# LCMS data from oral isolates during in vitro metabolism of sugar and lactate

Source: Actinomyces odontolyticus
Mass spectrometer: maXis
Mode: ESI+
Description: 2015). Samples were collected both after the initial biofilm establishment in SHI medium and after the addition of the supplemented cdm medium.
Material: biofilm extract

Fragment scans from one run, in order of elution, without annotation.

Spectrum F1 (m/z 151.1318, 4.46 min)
103.055 8
106.068 7
110.975 7
117.064 7
118.064 6
120.078 6
122.015 7
122.096 7
128.989 5
129.022 6
132.002 7
132.907 8
134.062 9
134.095 49
135.104 100
136.106 14
137.107 3
146.970 4
151.131 48

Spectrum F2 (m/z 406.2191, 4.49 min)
112.992 8
130.998 7
147.117 8
160.070 9
166.938 9
198.914 7
205.993 7
208.937 8
254.884 8
254.976 7
274.119 8
317.386 8
324.201 8
345.011 7
358.978 10
381.010 7
386.010 8
401.885 8
403.199 8
403.706 9
404.210 9
406.215 100

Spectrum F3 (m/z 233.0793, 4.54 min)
100.958 6
101.948 10
117.937 7
124.004 6
124.987 6
125.099 14
127.890 7
157.068 6
159.095 7
161.891 6
171.114 7
175.115 6
178.122 6
182.075 6
190.039 6
193.855 6
213.150 7
214.969 7
215.132 13
228.012 8
230.952 7
233.077 100

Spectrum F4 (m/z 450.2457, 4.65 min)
144.084 11
166.089 21
210.115 18
218.098 8
227.919 9
240.111 9
258.004 9
260.989 11
276.148 10
301.030 8
337.010 9
337.244 9
339.217 8
353.809 8
391.075 8
421.958 10
422.187 9
439.258 17
439.755 14
447.246 9
448.743 9
450.239 100

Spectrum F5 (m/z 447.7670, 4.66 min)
157.098 82
164.038 64
174.019 65
204.961 77
210.115 100
219.056 78
221.132 63
232.126 73
254.135 73
288.931 64
303.903 80
334.021 64
343.106 65
355.165 91
356.956 76
357.031 71
387.217 83
402.097 65
403.427 83
439.256 73
439.747 76
445.313 85

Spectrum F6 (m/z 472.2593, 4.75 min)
212.012 12
245.067 13
252.020 13
257.177 11
261.130 11
277.159 12
281.203 14
284.980 13
298.171 13
338.118 12
358.926 12
375.221 11
384.862 11
388.098 12
418.735 13
428.871 11
444.528 13
461.267 13
462.271 25
469.244 14
469.769 14
472.254 100

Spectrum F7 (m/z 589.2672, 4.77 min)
235.114 8
444.763 9
469.065 9
493.451 9
502.765 9
519.338 9
524.285 9
524.987 8
529.781 10
538.012 8
538.295 31
538.795 23
539.293 10
539.333 8
539.781 11
551.912 9
586.036 15
586.259 30
586.750 24
587.270 13
587.313 9
589.264 100

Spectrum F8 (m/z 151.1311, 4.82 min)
95.073 4
105.033 3
108.043 2
108.082 5
110.007 6
111.004 3
117.160 3
120.080 10
120.101 3
122.094 4
128.988 4
132.006 3
132.078 4
132.951 2
134.097 36
135.104 100
136.105 11
137.160 6
139.062 4
148.106 4
151.133 23

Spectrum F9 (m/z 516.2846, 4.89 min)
143.020 13
144.079 15
166.088 14
182.088 12
218.112 18
234.930 15
239.073 12
251.180 11
283.081 11
303.095 13
336.842 11
382.114 13
415.260 13
454.974 12
481.272 11
482.097 14
484.267 15
505.785 11
506.300 14
513.279 24
514.294 12
516.278 100

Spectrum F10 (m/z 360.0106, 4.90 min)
166.098 17
182.077 18
184.097 19
198.081 30
202.106 17
216.090 63
234.098 53
248.120 34
266.133 17
276.057 95
282.078 27
294.067 55
296.061 24
312.078 91
312.969 18
313.081 35
317.084 25
330.089 100
332.091 32
335.094 72
337.092 17
353.103 19

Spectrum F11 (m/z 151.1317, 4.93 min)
91.053 4
105.076 5
106.066 4
108.907 4
109.940 4
109.992 5
118.965 4
119.048 4
119.071 9
120.080 8
121.082 4
122.093 5
128.011 4
128.047 6
131.999 4
134.095 24
135.104 100
136.106 9
136.820 2
138.036 4
139.015 5
151.131 37

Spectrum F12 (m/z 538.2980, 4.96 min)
131.076 17
133.084 12
188.100 15
276.990 22
285.084 13
297.155 14
302.933 12
321.951 12
374.924 12
381.178 12
383.010 13
412.168 13
461.018 12
467.256 13
487.241 13
493.097 13
527.310 25
535.297 12
535.798 13
535.827 17
536.289 12
538.292 100

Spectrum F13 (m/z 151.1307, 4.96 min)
106.072 5
107.073 6
108.076 4
110.004 8
117.061 6
118.064 4
119.046 6
120.081 21
121.082 4
122.092 11
124.017 5
128.020 7
132.008 6
132.969 5
134.096 35
134.946 4
135.103 100
136.110 11
137.106 5
148.108 5
148.132 5
151.129 40

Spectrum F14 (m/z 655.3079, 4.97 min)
230.952 13
277.000 16
292.093 11
316.182 12
401.227 12
446.499 11
450.879 12
522.477 12
536.057 11
564.310 12
569.048 11
575.251 17
580.844 12
604.326 28
604.830 56
605.331 13
622.024 16
642.014 16
652.293 17
652.785 17
653.781 13
655.305 100

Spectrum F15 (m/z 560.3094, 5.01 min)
140.144 8
145.017 12
225.907 7
232.131 8
347.986 7
353.087 9
389.895 7
390.928 9
395.230 7
396.900 9
407.170 7
408.165 8
408.911 8
432.143 10
466.048 8
488.916 8
489.929 7
498.966 8
519.209 7
549.329 7
558.290 8
560.306 100

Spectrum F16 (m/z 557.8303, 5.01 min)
167.992 77
235.034 61
282.978 45
285.182 50
288.918 48
290.021 50
350.086 85
361.941 51
388.896 81
391.899 100
392.900 54
406.904 46
407.155 58
407.904 51
408.912 73
408.994 45
432.135 59
444.237 49
450.976 45
535.596 45
537.860 46
546.819 52

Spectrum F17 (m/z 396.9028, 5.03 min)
115.957 11
190.015 11
201.942 15
211.957 19
229.914 19
247.925 100
247.976 13
249.920 43
250.966 11
257.008 12
257.921 19
291.946 11
328.995 11
331.230 12
337.270 11
345.993 15
374.959 14
376.996 13
377.124 14
391.977 11
395.201 12
396.900 60

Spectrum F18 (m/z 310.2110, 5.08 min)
118.970 8
125.984 8
141.902 9
156.139 9
157.016 10
182.097 8
202.000 8
203.150 18
203.962 8
213.915 11
217.187 9
220.133 9
224.960 9
249.166 10
250.177 100
251.177 15
253.133 9
253.903 12
265.166 8
288.921 9
293.881 9
310.207 12

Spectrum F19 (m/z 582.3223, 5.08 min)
140.051 20
210.118 26
310.180 18
314.934 18
355.214 21
377.213 17
414.944 19
429.411 23
462.112 19
482.080 21
489.220 19
515.016 18
528.307 23
537.076 19
557.279 18
571.329 17
571.829 19
572.847 20
579.248 18
579.849 21
580.344 18
582.319 100

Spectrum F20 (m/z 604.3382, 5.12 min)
144.077 11
158.887 11
221.138 12
228.897 13
274.971 13
288.968 13
309.196 12
320.977 11
376.081 11
392.131 13
396.823 14
406.908 13
473.563 12
478.883 11
519.148 16
523.092 13
533.903 15
582.582 11
601.325 11
601.844 25
602.359 15
604.332 100

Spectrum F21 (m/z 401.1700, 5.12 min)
115.965 9
137.058 11
144.072 9
146.093 8
188.070 8
199.021 9
226.923 9
229.920 16
241.999 8
269.010 9
270.072 9
288.079 20
350.984 9
356.986 9
357.995 10
358.997 11
366.992 18
367.994 9
369.002 9
377.007 12
379.928 8
401.165 100

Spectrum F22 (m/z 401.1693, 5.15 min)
163.114 17
188.066 20
210.116 14
247.926 13
255.027 12
269.931 11
270.075 12
273.086 12
288.079 19
289.088 15
309.956 11
316.957 15
321.880 13
323.152 11
359.990 14
365.984 12
368.987 11
369.997 11
371.234 11
376.998 12
377.998 12
401.166 100

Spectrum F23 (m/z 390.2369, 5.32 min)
118.045 55
146.093 53
174.928 51
188.143 50
235.990 69
247.933 50
250.144 52
260.947 56
267.944 51
268.958 64
277.149 100
317.978 51
328.930 52
329.172 56
329.992 73
346.999 72
351.014 56
355.957 61
358.349 50
363.085 63
371.963 50
390.231 70

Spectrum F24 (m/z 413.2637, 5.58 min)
165.977 30
166.984 13
167.992 12
234.054 9
241.061 17
242.069 12
248.069 17
249.073 10
252.052 15
253.054 9
255.077 16
256.083 17
257.067 8
269.069 12
270.098 11
271.070 17
279.075 17
286.861 9
391.079 100
392.073 18
400.079 40
401.078 17

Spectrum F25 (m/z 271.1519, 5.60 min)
94.047 10
105.068 9
107.960 11
109.100 12
119.048 9
123.935 9
126.971 12
128.950 12
128.984 10
145.099 10
171.117 13
173.093 9
179.059 10
179.960 12
195.959 9
228.900 9
229.180 11
229.909 10
235.205 9
237.979 10
242.922 12
271.150 100

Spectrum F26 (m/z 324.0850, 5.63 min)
108.005 11
114.057 16
157.097 100
158.107 23
167.989 9
174.955 10
186.123 8
194.929 7
196.003 9
200.867 7
203.104 8
206.156 8
216.100 9
221.031 8
236.021 10
237.014 19
246.012 8
277.116 9
285.275 14
305.174 7
309.098 10
322.201 7

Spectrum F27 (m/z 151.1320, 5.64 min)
94.067 9
107.954 5
108.077 7
112.923 6
117.056 6
118.060 5
119.078 6
120.081 20
124.165 5
128.019 6
132.000 5
134.096 35
135.104 100
136.107 20
137.144 5
139.019 5
148.110 10
151.132 32

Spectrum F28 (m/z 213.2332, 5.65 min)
119.962 15
125.070 10
128.981 9
130.159 13
143.994 12
157.169 11
157.857 7
158.172 12
168.066 13
171.985 8
179.139 11
186.055 9
190.075 12
195.984 13
211.156 11
213.231 100

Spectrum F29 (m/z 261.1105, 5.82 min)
105.076 8
144.912 10
154.977 13
172.118 13
186.006 11
186.079 6
190.072 9
190.993 14
191.843 11
204.107 13
215.969 11
216.952 9
220.103 10
221.947 13
237.022 9
239.048 10
245.148 15
249.992 10
259.134 8
261.107 100

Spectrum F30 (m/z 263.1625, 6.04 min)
97.971 24
109.098 33
124.985 36
128.954 21
136.044 36
136.941 27
149.015 27
150.055 41
162.938 32
168.986 23
173.125 35
179.964 32
198.973 25
201.096 29
210.985 30
218.962 36
223.988 26
237.037 23
260.989 33
261.113 34
261.133 53
263.161 100

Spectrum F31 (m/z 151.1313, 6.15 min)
105.920 2
107.007 3
107.069 3
110.976 3
116.928 3
117.069 3
118.062 4
118.968 3
119.070 2
120.082 6
125.986 3
128.988 3
132.003 3
134.096 26
134.165 2
135.104 100
135.179 1
136.105 7
136.881 2
137.111 4
151.130 23

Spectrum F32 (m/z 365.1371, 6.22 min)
119.080 12
176.998 13
177.064 12
183.049 11
211.101 13
222.967 16
223.967 38
224.976 11
249.984 21
250.983 11
278.055 11
300.109 11
306.042 14
308.039 11
308.074 11
319.143 11
325.073 11
325.220 11
326.215 14
362.108 16
363.112 100
363.214 13

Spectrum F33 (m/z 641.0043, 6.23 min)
133.083 28
196.079 39
207.049 35
210.113 41
221.111 35
249.917 33
268.811 30
277.090 29
304.945 37
364.862 31
399.054 38
402.069 34
440.338 31
451.932 29
461.270 35
471.547 33
538.322 36
541.809 36
595.536 37
599.642 31
612.237 33
640.997 100

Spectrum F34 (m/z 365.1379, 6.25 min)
178.011 3
179.004 4
179.995 4
190.009 6
222.969 14
223.975 11
224.963 5
245.108 4
249.980 21
250.983 21
251.975 18
252.984 3
263.903 4
288.999 3
306.045 5
306.699 3
307.046 14
322.816 4
323.091 4
362.113 10
363.107 100
365.135 11

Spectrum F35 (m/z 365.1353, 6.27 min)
105.035 4
179.998 8
192.005 5
196.126 4
205.086 4
222.969 10
222.994 4
223.972 13
224.968 5
225.985 5
249.978 22
250.017 5
250.982 16
251.976 17
252.974 5
285.279 4
306.042 8
307.041 4
310.983 4
362.103 12
363.107 100
365.130 10

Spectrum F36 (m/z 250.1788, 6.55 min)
128.061 9
132.882 10
156.089 13
156.934 11
162.992 12
166.936 8
175.150 11
176.049 13
176.988 10
180.005 8
182.909 10
188.993 13
196.913 8
203.059 9
207.118 10
208.978 10
209.960 10
213.228 9
218.015 9
228.912 9
229.059 11
250.178 100

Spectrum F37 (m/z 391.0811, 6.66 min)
148.120 34
149.025 60
195.021 45
230.060 35
241.885 36
247.970 49
248.064 36
259.939 32
261.015 34
277.097 34
290.917 35
307.980 44
319.051 36
320.984 33
323.102 42
325.198 34
349.008 79
358.009 49
360.009 100
369.014 36
373.958 40
389.193 40

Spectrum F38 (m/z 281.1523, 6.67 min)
95.085 9
99.079 12
116.940 10
156.981 9
166.974 11
167.993 11
171.998 10
178.168 12
191.180 11
192.915 11
207.175 13
225.011 11
235.172 12
239.027 9
241.077 7
247.125 8
251.111 9
264.054 17
265.046 8
279.101 8
279.151 8
281.150 100

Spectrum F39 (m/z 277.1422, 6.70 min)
96.011 7
122.995 7
131.950 6
142.077 7
156.961 8
170.111 8
179.019 6
183.181 6
189.011 6
192.989 6
201.047 12
202.983 7
205.919 8
221.929 6
223.149 6
226.099 7
229.994 6
235.902 7
237.019 6
254.064 6
257.918 6
277.139 100

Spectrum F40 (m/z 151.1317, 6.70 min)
94.061 3
104.055 3
106.066 4
108.076 4
110.973 3
117.059 4
117.076 4
120.080 17
121.084 3
122.019 4
122.092 3
129.020 4
132.003 4
133.087 3
134.096 29
134.934 4
135.104 100
136.106 13
137.109 3
148.110 4
149.119 3
151.130 36

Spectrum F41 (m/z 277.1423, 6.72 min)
110.042 8
128.974 8
131.087 9
133.018 8
148.002 9
148.072 10
153.078 10
165.003 9
165.970 10
166.129 8
169.105 10
169.973 7
173.049 9
183.941 10
203.936 9
209.035 8
212.947 7
219.054 14
231.957 8
234.928 8
239.042 7
277.140 100

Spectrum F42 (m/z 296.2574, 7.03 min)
101.006 5
110.098 6
134.999 5
147.076 5
148.069 6
152.960 7
166.134 5
170.106 5
214.921 6
229.918 5
232.931 5
241.210 5
247.009 9
247.244 5
251.082 10
257.243 13
258.253 5
265.256 9
275.132 7
282.055 5
282.125 6
296.255 100

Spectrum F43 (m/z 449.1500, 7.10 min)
98.986 14
121.100 13
129.056 13
151.020 16
164.017 13
192.995 13
216.985 14
218.962 13
248.005 16
251.916 14
337.022 46
339.676 18
341.225 14
345.980 13
350.064 14
353.068 21
354.989 14
393.085 100
394.088 36
405.168 14
431.286 16
449.151 40

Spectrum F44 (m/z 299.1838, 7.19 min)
111.082 4
124.958 4
135.006 4
153.125 5
162.944 4
163.144 5
169.103 4
173.131 5
174.161 4
183.138 4
185.095 4
198.129 4
226.986 6
256.004 5
257.260 5
258.897 5
265.056 4
271.212 4
278.869 4
279.174 4
283.095 4
299.183 100

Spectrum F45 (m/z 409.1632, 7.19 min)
184.073 96
185.082 70
186.938 71
220.966 80
248.064 84
257.123 71
264.269 70
268.867 78
296.929 83
299.975 88
317.025 76
323.227 74
324.065 70
324.230 93
342.878 68
352.377 79
356.085 92
367.109 96
382.944 80
388.268 67
389.200 72
407.286 100

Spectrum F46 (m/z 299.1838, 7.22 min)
121.063 7
159.130 5
192.177 5
232.925 6
235.028 7
237.052 7
239.125 5
239.232 6
240.234 6
240.929 6
247.239 10
257.251 6
258.187 8
259.105 6
261.188 6
265.108 5
271.215 6
281.250 5
284.007 7
284.903 6
297.196 5
299.182 100

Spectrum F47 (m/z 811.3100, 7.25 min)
134.999 7
296.127 6
298.987 6
348.930 7
409.176 7
423.289 5
425.139 100
426.139 31
427.135 12
428.136 5
430.133 7
441.212 6
559.805 5
584.058 6
594.085 5
644.401 7
659.100 11
665.964 5
672.120 6
708.987 7
710.939 5
791.267 5

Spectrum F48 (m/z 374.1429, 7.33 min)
158.937 15
177.030 15
200.995 16
202.011 17
212.920 14
216.992 32
244.006 35
256.982 17
265.983 15
268.919 19
300.069 45
301.076 14
302.071 17
313.943 22
328.990 14
339.005 18
340.002 15
349.011 16
351.063 15
356.131 100
363.024 16
374.140 70

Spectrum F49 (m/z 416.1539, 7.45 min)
139.962 6
157.029 9
201.020 6
211.075 6
216.990 7
219.002 6
229.213 6
244.005 22
245.010 9
246.900 6
256.077 6
295.196 5
300.066 35
304.004 6
318.079 6
340.197 6
347.110 5
356.132 61
357.134 24
358.130 7
385.230 6
416.153 100

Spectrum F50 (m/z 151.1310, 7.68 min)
88.012 3
91.053 3
94.071 4
104.047 3
105.058 4
107.084 7
110.063 3
113.134 2
116.934 2
119.069 3
120.081 19
122.085 3
132.001 2
132.082 4
134.096 47
135.104 100
136.007 2
136.109 29
137.114 8
137.940 2
148.111 6
151.131 25

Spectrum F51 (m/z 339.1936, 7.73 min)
135.001 10
147.040 13
171.130 13
197.981 11
202.954 12
248.958 10
251.108 10
252.798 12
258.942 11
279.151 13
279.234 12
287.948 16
290.958 14
291.219 12
297.138 12
303.030 11
318.888 12
323.220 12
337.104 13
337.228 14
337.269 26
339.192 100

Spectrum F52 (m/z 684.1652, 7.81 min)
496.529 3
498.146 6
515.383 3
521.137 18
522.149 6
539.148 4
540.153 3
579.141 6
594.169 8
611.190 4
612.168 4
638.148 9
639.159 13
644.005 4
654.168 5
655.168 4
656.167 100
656.297 4
657.170 53
658.175 13
659.169 5
684.163 10

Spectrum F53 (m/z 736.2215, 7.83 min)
393.192 9
513.138 11
556.159 11
570.153 9
572.148 44
573.157 35
574.147 10
586.154 23
603.450 10
613.163 13
614.157 100
615.162 48
616.169 18
617.019 10
617.178 16
632.174 19
644.009 10
657.162 9
658.181 13
659.179 13
672.118 12
710.096 9

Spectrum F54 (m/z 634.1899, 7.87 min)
167.119 16
284.994 20
313.199 14
339.045 16
358.983 16
368.032 15
469.203 18
496.223 15
498.159 18
501.129 24
521.126 14
557.164 68
558.166 22
593.232 15
604.166 15
614.173 19
616.177 100
617.173 65
628.115 15
629.085 15
630.099 18
632.180 20

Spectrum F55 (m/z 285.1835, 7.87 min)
107.913 9
138.973 13
147.115 9
149.127 10
150.062 11
195.068 13
199.044 11
201.093 7
212.958 14
225.119 12
231.067 7
247.200 16
247.238 12
252.172 14
257.085 8
263.141 9
265.069 11
267.215 7
268.296 15
271.169 12
283.283 10
285.181 100

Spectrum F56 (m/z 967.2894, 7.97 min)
171.010 13
246.947 14
270.979 13
277.074 15
343.223 25
344.221 12
347.222 14
350.303 13
408.005 12
558.165 12
566.748 13
614.178 18
616.175 100
617.178 26
618.194 12
634.187 15
645.008 15
657.155 12
671.130 14
698.902 13
904.910 13
913.094 13

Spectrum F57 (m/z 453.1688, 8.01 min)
111.946 11
142.937 12
173.010 9
182.038 11
187.025 10
223.967 9
250.043 10
253.013 12
278.982 9
280.026 14
282.028 9
298.037 11
299.073 10
342.237 11
355.195 9
382.928 12
408.162 12
416.125 13
429.779 9
432.088 9
432.651 12
453.168 100

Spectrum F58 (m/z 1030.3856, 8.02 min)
134.997 2
437.188 2
437.198 2
438.202 2
557.163 2
581.516 2
614.177 6
614.357 2
615.188 4
615.240 2
616.046 2
616.175 100
617.177 46
618.179 14
619.185 2
635.195 3
645.018 2
656.160 2
658.196 2
719.139 2
738.940 2
934.476 2

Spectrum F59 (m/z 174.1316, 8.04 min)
94.972 8
100.988 9
101.948 10
107.970 13
113.944 10
118.066 10
130.964 19
132.002 20
132.083 9
135.004 23
136.988 8
143.054 13
150.016 8
153.961 10
158.007 8
158.025 7
158.047 9
171.003 10
172.103 7
174.131 100

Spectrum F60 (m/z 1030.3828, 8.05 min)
288.999 5
418.072 6
439.191 5
538.147 5
557.167 5
601.145 5
606.867 6
615.176 8
616.178 100
617.172 53
618.184 12
619.166 5
654.387 5
656.148 5
658.160 5
699.449 6
766.128 6
932.950 5
955.152 5
969.302 6
1026.939 5
1028.282 5

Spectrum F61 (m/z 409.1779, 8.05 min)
119.078 9
169.967 11
171.970 10
179.963 20
194.004 19
197.094 9
212.015 59
214.014 25
223.007 10
224.007 9
236.051 24
236.094 9
250.065 9
252.988 9
254.063 20
256.059 20
341.233 10
365.197 9
368.085 10
369.010 11
371.231 11
409.174 100

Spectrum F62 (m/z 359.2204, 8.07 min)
158.924 21
162.951 17
166.987 15
170.938 14
215.075 15
235.083 18
258.094 17
269.095 17
269.311 14
279.048 16
288.012 15
301.188 19
303.148 22
308.245 14
328.065 14
329.079 19
339.108 16
339.272 15
343.405 15
349.090 16
357.202 34
359.221 100

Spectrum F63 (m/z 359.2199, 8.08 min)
140.141 7
176.998 8
179.072 7
181.158 9
220.878 6
239.175 7
246.937 11
247.986 7
256.001 10
256.125 6
270.959 7
276.028 6
277.100 8
293.193 8
295.193 6
316.136 10
323.235 6
326.007 7
329.082 7
350.087 11
357.205 14
359.218 100
